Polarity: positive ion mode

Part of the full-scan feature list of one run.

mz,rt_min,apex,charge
112.957,0.06,9.7e0,-
139.963,0.09,1.3e1,-
145.956,0.12,1.9e1,-
159.964,0.12,1.2e1,-
142.966,0.13,1.3e1,-
115.968,0.14,1.0e1,-
186.958,0.19,3.4e1,-
111.026,0.22,1.0e1,-
107.950,0.23,1.0e1,-
111.026,0.26,1.0e1,-
186.962,0.28,2.4e1,-
145.930,0.29,2.9e1,-
159.972,0.32,1.4e1,-
114.965,0.34,1.4e1,-
135.946,0.35,2.0e1,-
145.934,0.36,2.5e1,-
118.942,0.36,2.2e1,-
142.961,0.37,1.5e1,-
142.966,0.41,2.1e1,-
107.953,0.41,1.5e1,-
262.861,0.42,1.2e1,-
145.932,0.46,2.7e1,-
241.884,0.46,1.7e1,-
258.892,0.47,1.8e1,-
118.947,0.48,1.8e1,-
107.956,0.48,1.2e1,-
112.956,0.50,1.0e1,-
115.966,0.53,9.9e0,-
241.891,0.60,2.5e1,-
135.947,0.63,2.0e1,-
258.887,0.63,1.6e1,-
241.884,0.63,1.2e1,-
117.936,0.64,2.5e1,-
143.963,0.65,3.0e1,-
118.944,0.65,1.7e1,-
142.964,0.66,1.7e1,-
139.963,0.66,1.1e1,-
195.917,0.67,1.1e1,-
146.168,0.68,3.8e1,-
558.852,0.70,4.6e1,-
123.041,0.70,3.9e1,-
105.005,0.70,3.2e1,-
870.831,0.70,3.1e1,-
815.787,0.70,1.8e1,-
648.817,0.70,1.4e1,-
883.791,0.70,1.3e1,-
571.837,0.70,1.1e1,-
327.894,0.71,5.2e1,-
528.876,0.71,5.2e1,-
611.891,0.71,5.1e1,-
754.863,0.71,4.1e1,-
226.993,0.71,3.7e1,-
646.832,0.71,3.4e1,-
582.894,0.71,3.2e1,-
727.847,0.71,3.1e1,-
899.798,0.71,3.0e1,-
115.992,0.71,2.8e1,-
497.904,0.71,2.8e1,-
615.847,0.71,2.8e1,-
263.938,0.71,2.6e1,-
600.800,0.71,2.2e1,-
637.818,0.71,1.9e1,-
450.902,0.72,5.0e1,-
301.901,0.72,5.0e1,-
285.900,0.72,4.3e1,-
498.912,0.72,3.1e1,-
758.820,0.72,2.5e1,-
298.944,0.72,2.5e1,-
473.836,0.72,1.9e1,-
929.781,0.72,1.6e1,-
932.745,0.72,1.2e1,-
101.026,0.72,1.2e1,-
960.726,0.72,1.1e1,-
117.946,0.73,4.9e1,-
133.000,0.73,4.8e1,-
442.871,0.73,4.6e1,-
483.855,0.73,3.5e1,-
399.830,0.73,2.1e1,-
332.854,0.73,1.5e1,-
127.027,0.73,1.5e1,-
1001.512,0.79,5.0e1,-
336.953,0.84,3.5e1,-
223.972,0.85,2.6e1,-
261.925,0.85,1.5e1,-
120.066,0.85,4.3e1,-
203.053,0.88,4.5e1,-
252.979,0.88,2.7e1,-
202.954,0.90,1.3e1,-
157.051,0.92,4.0e1,-
134.047,0.93,4.5e1,-
491.190,0.94,5.1e1,-
441.103,0.94,3.7e1,-
927.284,0.94,3.3e1,-
115.042,0.94,3.1e1,-
546.147,0.94,2.9e1,-
175.115,0.94,1.5e1,-
618.233,0.95,5.2e1,-
1409.439,0.95,4.7e1,-
448.168,0.95,4.6e1,-
1049.332,0.95,4.4e1,-
679.211,0.95,4.0e1,-
462.185,0.95,3.7e1,-
525.661,0.96,5.2e1,-
146.094,0.96,4.6e1,-
152.058,0.96,2.8e1,-
294.001,0.96,2.5e1,-
322.084,0.96,2.6e1,-
836.125,0.97,4.5e1,-
533.065,0.97,3.7e1,-
509.031,0.97,2.0e1,-
643.170,0.98,3.8e1,-
157.014,0.98,2.3e1,-
487.047,0.98,1.3e1,-
499.115,0.99,3.9e1,-
138.057,0.99,2.9e1,-
494.029,0.99,2.2e1,-
495.016,1.00,3.1e1,-
861.122,1.00,2.9e1,-
1239.181,1.00,2.7e1,-
518.018,1.00,2.3e1,-
210.945,1.01,3.3e1,-
530.061,1.01,2.4e1,-
778.103,1.01,1.2e1,-
285.919,1.01,1.4e1,-
500.125,1.01,1.2e1,-
912.020,1.02,1.6e1,-
495.022,1.03,3.9e1,-
433.024,1.03,2.2e1,-
363.004,1.03,1.9e1,-
174.893,1.04,1.5e1,-
293.073,1.04,1.4e1,-
304.157,1.04,1.1e1,-
476.171,1.05,1.9e1,-
219.025,1.06,1.1e1,-
133.062,1.06,9.9e0,-
435.030,1.07,1.7e1,-
230.994,1.07,2.0e1,-
141.962,1.07,2.0e1,-
189.039,1.07,1.6e1,-
116.074,1.07,1.3e1,-
145.047,1.07,1.3e1,-
362.994,1.09,2.1e1,-
530.044,1.09,1.4e1,-
143.035,1.09,1.2e1,-
113.965,1.10,2.0e1,-
306.009,1.10,1.3e1,-
333.968,1.11,1.8e1,-
348.071,1.12,2.8e1,-
205.957,1.12,2.9e1,-
322.973,1.13,4.3e1,-
369.013,1.13,1.7e1,-
321.970,1.14,4.3e1,-
543.126,1.14,3.9e1,-
157.013,1.14,2.7e1,-
102.053,1.14,9.7e0,-
363.000,1.16,3.4e1,-
139.038,1.16,3.4e1,-
361.998,1.16,2.9e1,-
159.951,1.16,1.7e1,-
322.088,1.16,1.5e1,-
495.006,1.17,1.7e1,-
129.020,1.19,1.1e1,-
130.968,1.22,1.9e1,-
169.012,1.23,2.7e1,-
158.961,1.23,2.6e1,-
397.039,1.23,1.5e1,-
141.961,1.26,4.4e1,-
275.994,1.27,4.3e1,-
113.024,1.28,1.3e1,-
217.947,1.28,9.6e0,-
152.063,1.29,2.1e1,-
169.995,1.29,1.6e1,-
101.026,1.30,1.2e1,-
219.102,1.31,4.2e1,-
148.064,1.31,3.4e1,-
233.118,1.31,1.7e1,-
405.992,1.31,1.1e1,-
308.094,1.32,3.3e1,-
115.042,1.32,2.4e1,-
189.041,1.32,2.1e1,-
147.075,1.32,1.9e1,-
406.993,1.33,1.4e1,-
404.981,1.33,1.3e1,-
145.958,1.33,1.0e1,-
124.039,1.34,3.3e1,-
141.017,1.34,1.8e1,-
125.025,1.34,1.8e1,-
364.062,1.34,4.2e1,-
127.043,1.34,1.6e1,-
465.989,1.35,1.5e1,-
222.068,1.36,1.0e1,-
111.032,1.36,1.0e1,-
113.967,1.37,2.4e1,-
286.971,1.37,1.2e1,-
382.078,1.38,1.3e1,-
263.019,1.39,3.9e1,-
128.953,1.40,2.5e1,-
117.939,1.40,1.2e1,-
131.039,1.40,1.0e1,-
396.039,1.40,2.1e1,-
